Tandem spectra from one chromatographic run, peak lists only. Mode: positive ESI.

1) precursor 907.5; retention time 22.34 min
298.7 [30]
312.6 [16]
354.9 [42]
358.3 [60]
359.8 [28]
373.5 [33]
388.2 [20]
400.5 [47]
428.8 [56]
430.0 [100]
430.8 [25]
460.0 [53]
577.6 [37]
659.0 [30]
697.4 [44]
846.1 [20]
858.4 [15]
859.2 [31]

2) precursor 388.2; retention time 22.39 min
158.8 [29]
213.0 [17]
239.0 [58]
240.8 [13]
258.9 [41]
268.1 [14]
272.4 [31]
284.9 [22]
289.5 [30]
316.0 [13]
330.4 [14]
342.0 [62]
368.9 [34]
370.9 [100]
372.6 [19]
373.5 [16]
386.5 [35]
388.2 [15]

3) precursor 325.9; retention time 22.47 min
131.8 [29]
206.8 [24]
210.8 [58]
223.9 [19]
236.7 [61]
237.9 [27]
247.8 [33]
261.2 [32]
265.1 [17]
282.7 [12]
290.0 [50]
292.6 [34]
300.0 [100]
306.7 [12]
308.2 [6]
310.1 [10]
312.3 [22]
326.2 [58]

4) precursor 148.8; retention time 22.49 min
72.8 [5]
101.9 [12]
104.8 [6]
115.6 [13]
116.7 [100]
121.1 [3]
129.7 [18]
131.0 [7]
132.8 [5]
133.9 [6]
134.6 [28]
148.5 [25]

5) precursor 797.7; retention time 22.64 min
310.7 [83]
368.6 [17]
467.1 [26]
539.1 [72]
543.2 [80]
557.1 [79]
565.8 [32]
581.5 [26]
608.5 [80]
639.5 [35]
662.1 [44]
674.1 [45]
696.5 [41]
711.8 [49]
713.3 [100]
739.5 [38]
751.6 [50]
769.3 [44]

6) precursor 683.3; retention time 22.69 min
353.3 [42]
400.0 [5]
487.3 [100]
488.4 [42]
495.3 [30]
535.3 [50]
637.2 [11]
651.6 [8]
664.6 [69]
670.5 [11]
683.5 [18]

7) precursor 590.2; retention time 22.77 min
257.1 [62]
304.7 [100]
323.1 [32]
358.1 [65]
377.9 [51]
406.9 [29]
418.2 [16]
422.7 [31]
486.4 [67]
544.6 [31]
552.4 [17]
554.3 [40]
567.5 [85]
572.3 [31]
572.9 [5]
590.1 [53]

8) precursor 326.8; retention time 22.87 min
151.9 [5]
174.9 [4]
178.8 [2]
215.0 [2]
220.9 [7]
229.0 [5]
233.1 [5]
240.9 [5]
250.7 [3]
252.5 [7]
281.4 [24]
284.8 [2]
286.5 [7]
291.8 [3]
305.1 [4]
316.4 [6]
325.0 [3]
327.1 [100]

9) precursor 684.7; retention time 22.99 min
283.8 [24]
358.9 [18]
372.7 [50]
388.0 [9]
396.6 [14]
403.9 [10]
428.9 [100]
429.7 [16]
460.7 [35]
497.0 [36]
515.0 [13]
518.2 [6]
528.4 [8]
568.1 [17]
615.2 [16]
640.9 [40]
645.3 [17]
684.6 [11]

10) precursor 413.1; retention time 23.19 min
166.8 [4]
187.9 [2]
188.8 [6]
231.6 [3]
300.9 [53]
302.0 [6]
309.5 [7]
317.7 [11]
337.5 [2]
350.7 [5]
369.3 [3]
375.7 [4]
377.9 [4]
379.9 [4]
384.2 [7]
394.8 [4]
399.8 [2]
413.0 [100]

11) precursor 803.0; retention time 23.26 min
393.5 [51]
413.0 [15]
478.7 [5]
579.1 [48]
682.7 [28]
710.6 [25]
729.2 [16]
747.0 [37]
753.5 [100]
757.4 [23]
784.3 [36]

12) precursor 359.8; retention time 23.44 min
162.0 [24]
162.9 [19]
171.1 [11]
200.9 [16]
222.9 [5]
247.4 [5]
269.1 [7]
295.9 [16]
302.3 [17]
306.0 [9]
324.0 [15]
324.9 [5]
331.4 [2]
333.6 [11]
342.0 [37]
342.7 [100]

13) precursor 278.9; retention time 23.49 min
112.0 [2]
148.9 [50]
166.7 [100]
204.6 [18]
246.5 [3]
264.3 [4]

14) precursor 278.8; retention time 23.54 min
148.9 [49]
166.0 [2]
166.7 [100]
204.5 [13]
219.0 [3]
247.4 [5]
279.1 [2]

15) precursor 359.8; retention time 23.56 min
116.0 [4]
126.5 [4]
162.7 [14]
176.8 [2]
240.3 [6]
246.7 [5]
279.4 [5]
309.7 [15]
323.8 [14]
324.7 [7]
341.4 [4]
342.7 [100]

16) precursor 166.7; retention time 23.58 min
96.8 [4]
108.9 [5]
119.9 [22]
120.7 [7]
130.2 [7]
132.5 [4]
133.5 [3]
134.7 [53]
135.4 [4]
138.7 [2]
148.9 [42]
150.9 [4]
151.8 [4]
152.6 [100]
153.6 [2]
166.8 [33]

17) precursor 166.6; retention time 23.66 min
119.9 [24]
133.8 [12]
134.8 [100]
137.4 [5]
148.5 [9]
149.1 [32]
151.8 [7]
152.7 [72]
166.5 [26]

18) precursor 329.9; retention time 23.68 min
108.8 [12]
147.6 [17]
151.1 [12]
161.1 [8]
167.1 [11]
173.0 [7]
182.7 [9]
185.0 [15]
188.8 [21]
220.8 [18]
253.3 [8]
268.1 [34]
281.9 [14]
293.8 [36]
294.9 [100]
310.9 [16]
312.1 [20]
312.9 [86]

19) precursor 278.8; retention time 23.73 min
149.0 [59]
162.9 [4]
165.9 [2]
166.7 [100]
180.7 [4]
203.2 [3]
204.6 [37]
222.0 [4]
243.1 [2]
261.0 [2]
278.9 [3]

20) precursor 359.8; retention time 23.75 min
119.1 [16]
162.7 [42]
182.7 [15]
239.1 [6]
242.6 [7]
243.9 [6]
256.1 [10]
262.7 [9]
263.5 [7]
268.5 [9]
276.0 [16]
286.9 [10]
324.4 [7]
325.1 [5]
329.5 [4]
341.2 [8]
342.0 [22]
342.6 [100]

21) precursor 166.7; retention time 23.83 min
90.4 [7]
109.7 [6]
120.0 [25]
124.9 [3]
133.8 [2]
134.7 [57]
135.4 [2]
136.0 [2]
138.6 [3]
147.8 [14]
148.9 [49]
152.6 [100]
155.5 [7]
163.1 [8]
166.5 [47]

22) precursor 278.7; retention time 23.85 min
133.6 [4]
136.6 [5]
148.9 [67]
162.9 [3]
166.8 [67]
180.1 [5]
181.0 [6]
201.8 [8]
203.4 [4]
204.6 [100]
222.7 [7]
232.4 [5]
248.3 [5]
250.2 [3]
251.2 [4]
260.9 [7]
262.0 [2]
263.5 [6]

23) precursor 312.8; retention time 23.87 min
149.0 [60]
163.0 [3]
181.7 [3]
183.1 [3]
185.7 [2]
204.0 [22]
204.7 [100]
238.5 [12]
256.9 [3]
276.6 [2]
295.1 [8]

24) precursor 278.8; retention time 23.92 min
144.8 [3]
148.9 [64]
166.7 [24]
171.6 [3]
179.9 [3]
180.8 [5]
204.6 [100]
222.4 [2]
260.6 [5]

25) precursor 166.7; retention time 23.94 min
105.1 [4]
119.8 [27]
120.8 [5]
124.6 [8]
133.7 [11]
134.7 [61]
147.9 [8]
148.7 [31]
150.8 [6]
152.6 [100]
166.7 [36]

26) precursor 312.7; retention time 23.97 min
90.8 [6]
149.1 [29]
163.0 [2]
198.8 [2]
204.6 [100]
221.1 [2]
237.5 [2]
238.4 [3]
277.1 [3]
280.6 [3]
295.0 [25]
295.8 [5]
313.0 [3]

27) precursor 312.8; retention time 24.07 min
90.9 [17]
149.0 [64]
163.0 [8]
175.0 [2]
180.8 [3]
182.5 [4]
204.7 [100]
206.8 [7]
237.7 [3]
238.5 [6]
266.8 [3]
276.9 [14]
279.6 [5]
294.5 [14]
295.1 [6]
298.5 [2]
310.1 [3]
312.8 [4]

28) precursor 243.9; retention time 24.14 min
95.1 [4]
119.0 [8]
183.0 [4]
183.9 [2]
199.8 [3]
207.0 [3]
207.9 [6]
214.6 [2]
225.5 [14]
226.2 [20]
227.0 [100]
228.8 [2]
241.5 [7]
244.1 [11]

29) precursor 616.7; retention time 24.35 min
198.9 [18]
278.6 [22]
338.0 [49]
366.9 [24]
404.2 [53]
427.8 [56]
441.1 [20]
573.4 [12]
581.2 [3]
585.0 [11]
586.5 [8]
599.1 [100]

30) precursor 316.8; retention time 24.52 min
178.6 [28]
186.8 [10]
188.0 [10]
204.2 [5]
204.9 [4]
222.6 [55]
236.7 [14]
257.3 [8]
269.8 [3]
271.0 [10]
280.3 [15]
281.0 [24]
283.6 [9]
287.4 [5]
291.0 [9]
298.3 [61]
299.0 [100]
299.8 [20]

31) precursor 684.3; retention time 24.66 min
212.9 [9]
238.6 [8]
267.0 [7]
342.3 [21]
354.9 [8]
355.9 [7]
358.5 [30]
372.7 [14]
424.2 [15]
428.8 [100]
446.1 [8]
453.2 [9]
460.2 [40]
488.7 [29]
499.6 [12]
566.3 [22]
629.1 [7]
684.4 [9]

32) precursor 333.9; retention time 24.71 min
172.7 [6]
227.3 [4]
280.8 [20]
287.7 [3]
298.8 [37]
315.6 [7]
316.8 [100]

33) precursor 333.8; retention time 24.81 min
148.8 [7]
202.5 [5]
222.9 [13]
227.4 [10]
228.9 [61]
235.2 [6]
261.0 [21]
268.5 [8]
274.0 [9]
280.5 [6]
283.0 [20]
286.9 [5]
296.8 [6]
299.2 [24]
314.9 [22]
316.3 [48]
316.9 [100]
334.0 [17]

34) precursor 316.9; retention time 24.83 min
115.9 [51]
160.9 [9]
166.1 [8]
196.7 [8]
198.7 [7]
205.0 [7]
221.0 [10]
253.2 [7]
254.9 [6]
256.2 [11]
262.8 [20]
269.9 [6]
280.9 [29]
284.6 [13]
288.5 [10]
296.6 [17]
298.8 [100]
312.7 [17]

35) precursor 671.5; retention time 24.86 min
343.8 [2]
348.0 [2]
355.0 [24]
366.7 [2]
368.6 [3]
370.3 [7]
371.4 [3]
372.5 [19]
385.9 [7]
386.7 [26]
390.4 [2]
418.3 [4]
510.7 [2]
523.0 [1]
569.0 [3]
638.0 [2]
639.3 [4]
671.2 [100]

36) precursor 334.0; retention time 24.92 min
171.0 [17]
172.8 [19]
176.8 [14]
220.6 [4]
229.0 [12]
260.9 [7]
299.0 [51]
301.0 [9]
301.8 [27]
302.9 [4]
310.9 [9]
314.8 [25]
316.8 [100]

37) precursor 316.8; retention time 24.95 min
115.9 [100]
168.4 [8]
170.9 [9]
196.7 [10]
210.7 [8]
222.7 [25]
232.4 [11]
236.7 [15]
244.7 [8]
259.8 [5]
261.1 [6]
281.1 [23]
288.2 [6]
297.9 [6]
298.9 [40]
300.1 [5]
308.5 [13]
311.4 [16]

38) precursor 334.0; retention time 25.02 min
204.1 [6]
250.4 [5]
278.9 [15]
296.0 [18]
298.6 [7]
316.8 [100]

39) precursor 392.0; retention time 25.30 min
112.6 [4]
149.0 [100]
150.0 [4]
163.0 [2]
166.7 [49]
167.9 [2]
180.7 [2]
259.5 [4]
260.5 [18]
278.1 [5]
278.8 [64]
279.7 [2]

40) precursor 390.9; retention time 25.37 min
112.8 [4]
149.0 [100]
163.0 [6]
166.0 [2]
166.8 [61]
180.7 [3]
259.5 [3]
260.5 [17]
278.1 [3]
278.7 [70]

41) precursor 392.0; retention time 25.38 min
112.9 [3]
149.0 [100]
150.1 [4]
162.9 [3]
166.7 [45]
180.8 [3]
260.4 [16]
278.7 [74]
279.8 [5]

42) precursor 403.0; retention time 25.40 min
156.7 [6]
212.7 [7]
216.7 [5]
258.8 [2]
268.6 [9]
272.7 [23]
328.7 [100]
360.8 [20]

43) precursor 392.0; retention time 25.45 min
149.0 [100]
150.0 [4]
166.0 [3]
166.8 [46]
180.7 [2]
259.4 [4]
260.5 [11]
278.7 [63]
279.8 [4]

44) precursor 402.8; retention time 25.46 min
156.6 [4]
212.7 [11]
216.7 [5]
258.9 [7]
268.6 [7]
272.7 [23]
328.7 [100]
360.8 [12]

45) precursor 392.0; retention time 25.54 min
112.6 [4]
149.0 [100]
149.9 [3]
162.8 [3]
166.8 [55]
180.5 [4]
259.9 [4]
260.5 [17]
278.7 [69]
279.7 [4]

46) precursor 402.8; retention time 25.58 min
156.6 [3]
212.6 [5]
216.8 [3]
258.9 [2]
268.7 [4]
272.6 [20]
328.7 [100]
349.4 [5]
360.7 [12]

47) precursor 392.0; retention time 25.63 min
112.6 [5]
149.0 [100]
149.9 [3]
162.7 [3]
166.2 [3]
166.8 [50]
167.8 [2]
180.7 [4]
259.7 [4]
260.6 [20]
277.3 [3]
278.7 [78]
279.7 [6]

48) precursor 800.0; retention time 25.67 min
426.4 [25]
436.1 [23]
471.4 [25]
522.9 [14]
594.0 [39]
604.8 [100]
609.7 [31]
613.2 [3]
651.2 [31]
698.6 [22]
699.5 [48]
716.7 [24]
718.9 [48]
719.7 [18]
753.6 [43]
768.4 [38]
774.6 [10]
800.0 [23]

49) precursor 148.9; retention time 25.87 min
80.8 [10]
85.0 [4]
116.6 [100]
130.2 [7]
134.4 [21]

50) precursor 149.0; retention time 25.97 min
84.5 [7]
104.8 [8]
116.6 [100]
130.8 [4]
133.8 [3]
134.6 [16]
146.9 [12]

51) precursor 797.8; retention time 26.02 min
471.3 [45]
547.7 [49]
551.5 [26]
654.6 [18]
661.2 [13]
725.4 [13]
735.7 [14]
739.2 [13]
780.0 [100]
798.0 [13]

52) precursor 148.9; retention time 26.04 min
92.8 [7]
101.9 [8]
116.7 [100]
120.9 [3]
129.8 [12]
132.6 [3]
134.4 [18]

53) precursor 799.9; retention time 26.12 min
442.0 [13]
473.6 [17]
475.2 [13]
573.1 [9]
592.3 [46]
694.9 [11]
699.9 [20]
749.5 [11]
753.2 [18]
759.5 [48]
781.5 [43]
798.3 [100]
799.5 [71]

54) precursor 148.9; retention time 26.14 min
83.7 [4]
105.1 [2]
116.6 [100]
120.9 [9]
129.7 [11]
130.6 [12]
134.4 [51]
148.7 [9]

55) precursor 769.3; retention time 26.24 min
396.5 [38]
512.7 [33]
557.1 [9]
577.4 [10]
579.0 [10]
599.4 [28]
625.2 [39]
686.9 [35]
701.2 [22]
722.4 [8]
730.8 [22]
733.1 [100]
737.6 [25]
751.2 [98]
769.1 [81]

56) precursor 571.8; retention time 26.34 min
320.8 [19]
377.1 [20]
386.7 [27]
445.6 [25]
474.5 [43]
477.0 [23]
482.5 [48]
490.6 [23]
502.7 [21]
514.3 [48]
518.3 [27]
525.9 [34]
541.5 [22]
544.5 [24]
548.1 [21]
553.4 [35]
554.4 [100]
562.5 [28]

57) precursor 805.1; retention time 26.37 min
413.0 [100]
414.1 [54]
433.1 [3]
446.6 [2]
501.7 [4]
556.2 [6]
623.3 [8]
655.1 [10]
680.9 [10]
705.7 [2]
741.3 [7]
742.9 [5]
745.1 [3]
754.1 [4]
784.7 [12]

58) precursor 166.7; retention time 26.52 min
74.8 [10]
93.0 [4]
107.0 [11]
119.9 [35]
131.0 [7]
134.7 [100]
138.7 [5]
148.9 [67]
149.6 [3]
150.3 [4]
152.5 [41]
163.1 [2]
166.8 [7]

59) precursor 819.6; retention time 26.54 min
405.6 [58]
428.9 [32]
460.3 [26]
463.9 [20]
534.1 [41]
551.2 [18]
617.1 [28]
728.9 [31]
751.4 [42]
772.7 [59]
787.0 [25]
793.9 [34]
796.0 [81]
817.9 [94]
819.6 [100]

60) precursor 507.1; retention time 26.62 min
216.8 [32]
224.6 [27]
280.6 [71]
282.5 [100]
300.7 [53]
336.9 [43]
362.3 [62]
383.3 [44]
394.9 [41]
396.8 [53]
406.6 [30]
412.6 [24]
426.4 [40]
457.0 [70]
461.2 [28]
488.0 [34]
488.7 [28]
498.3 [56]

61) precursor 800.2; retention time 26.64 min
406.2 [60]
412.4 [100]
427.1 [18]
431.2 [30]
442.1 [51]
520.2 [19]
553.3 [33]
571.4 [23]
629.3 [39]
652.4 [23]
660.0 [13]
720.0 [10]
723.6 [12]
738.0 [33]
755.2 [33]
763.0 [24]
765.5 [41]
800.6 [60]

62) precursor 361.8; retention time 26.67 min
140.8 [19]
201.0 [6]
222.6 [6]
231.6 [8]
248.8 [4]
249.9 [100]
278.0 [14]
278.8 [5]
292.6 [12]
317.9 [3]
326.9 [21]
330.2 [7]
333.5 [3]
344.9 [7]

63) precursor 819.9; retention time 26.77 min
300.7 [22]
308.5 [29]
401.4 [40]
449.9 [18]
510.0 [59]
523.4 [43]
547.0 [19]
604.7 [20]
625.5 [26]
635.2 [22]
691.7 [39]
739.6 [30]
756.2 [17]
771.2 [46]
773.5 [100]
802.1 [34]
802.9 [37]
803.5 [33]

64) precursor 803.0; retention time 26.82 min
370.6 [50]
377.6 [23]
573.8 [22]
627.1 [29]
631.1 [34]
642.5 [20]
682.1 [41]
690.3 [19]
722.4 [26]
729.3 [44]
735.0 [23]
747.5 [22]
749.5 [25]
766.8 [18]
773.8 [36]
783.4 [100]
784.6 [38]
793.7 [21]

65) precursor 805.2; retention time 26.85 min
298.9 [5]
403.8 [8]
413.2 [100]
414.1 [94]
440.5 [9]
442.5 [9]
445.8 [7]
477.2 [8]
541.6 [4]
646.0 [8]
661.3 [5]
664.1 [4]
706.0 [11]
741.2 [19]
777.3 [5]
786.4 [5]

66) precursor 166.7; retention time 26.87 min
56.1 [4]
120.0 [23]
121.1 [3]
134.7 [63]
148.9 [100]
151.0 [2]
151.9 [3]
152.6 [39]
154.8 [3]
162.9 [6]
166.6 [25]

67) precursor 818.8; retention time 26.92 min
428.3 [27]
440.6 [29]
454.7 [37]
578.8 [48]
585.0 [33]
609.1 [24]
623.8 [49]
633.2 [15]
634.0 [18]
665.1 [48]
678.3 [21]
714.1 [40]
729.3 [50]
744.5 [51]
756.3 [100]
787.4 [14]
798.9 [15]
816.9 [11]

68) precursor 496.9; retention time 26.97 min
199.2 [20]
227.8 [53]
290.5 [51]
303.3 [42]
317.7 [56]
368.5 [21]
383.7 [23]
386.2 [66]
414.8 [71]
415.6 [82]
416.6 [33]
426.7 [100]
442.2 [24]
468.6 [22]
471.7 [34]
478.2 [46]
479.0 [47]
481.8 [37]

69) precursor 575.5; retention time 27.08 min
273.5 [41]
295.6 [45]
331.8 [48]
349.5 [45]
382.2 [58]
409.9 [49]
418.1 [51]
426.1 [100]
428.1 [20]
462.5 [13]
487.3 [50]
518.2 [32]
531.5 [26]
543.6 [14]
546.7 [56]
557.2 [26]
558.4 [29]
563.6 [69]

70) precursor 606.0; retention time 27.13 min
306.5 [11]
348.2 [26]
370.4 [13]
372.1 [10]
380.9 [12]
409.7 [7]
416.5 [15]
425.4 [10]
482.7 [17]
493.2 [68]
494.0 [8]
510.3 [6]
524.2 [10]
549.3 [100]
550.2 [17]
594.9 [60]
596.1 [49]
603.3 [8]

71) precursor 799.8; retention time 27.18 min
347.8 [100]
433.3 [38]
441.4 [15]
490.9 [76]
527.2 [16]
543.4 [63]
573.1 [22]
604.3 [21]
650.9 [20]
702.4 [22]
714.3 [56]
716.8 [32]
735.6 [17]
736.8 [74]
753.9 [38]
763.9 [29]
767.8 [16]
785.4 [24]

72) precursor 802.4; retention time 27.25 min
455.8 [62]
488.2 [32]
495.9 [30]
511.0 [18]
530.0 [18]
532.2 [17]
533.9 [100]
589.1 [22]
645.1 [33]
662.9 [59]
685.3 [12]
694.0 [15]
717.0 [22]
722.8 [18]
739.0 [59]
765.7 [25]
785.5 [18]
802.5 [21]

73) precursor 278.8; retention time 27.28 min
149.0 [39]
166.8 [100]
178.3 [12]
204.6 [32]
206.6 [15]
231.9 [10]
232.6 [18]
260.3 [19]
261.8 [9]
277.1 [13]
278.7 [6]

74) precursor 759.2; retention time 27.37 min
267.0 [32]
281.0 [25]
281.9 [27]
297.8 [29]
298.6 [88]
299.6 [30]
358.6 [37]
359.4 [33]
428.9 [89]
502.6 [52]
528.7 [100]
531.0 [47]
552.3 [31]
617.6 [52]
678.4 [29]
721.4 [28]
741.2 [30]
759.2 [48]

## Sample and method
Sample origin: Pseudomonas aeruginosa
Mass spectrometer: LCQ Advantage
Preparation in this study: Culture extracts fractionated into seven fractions (A-G), each run in triplicate; LC-MS/MS on an LCQ Advantage ion trap.
Strain: PA14
Treatment: untreated
Project: Biofilm inhibitor taurolithocholic acid alters colony morphology, specialized metabolism, and virulence of Pseudomonas aeruginosa
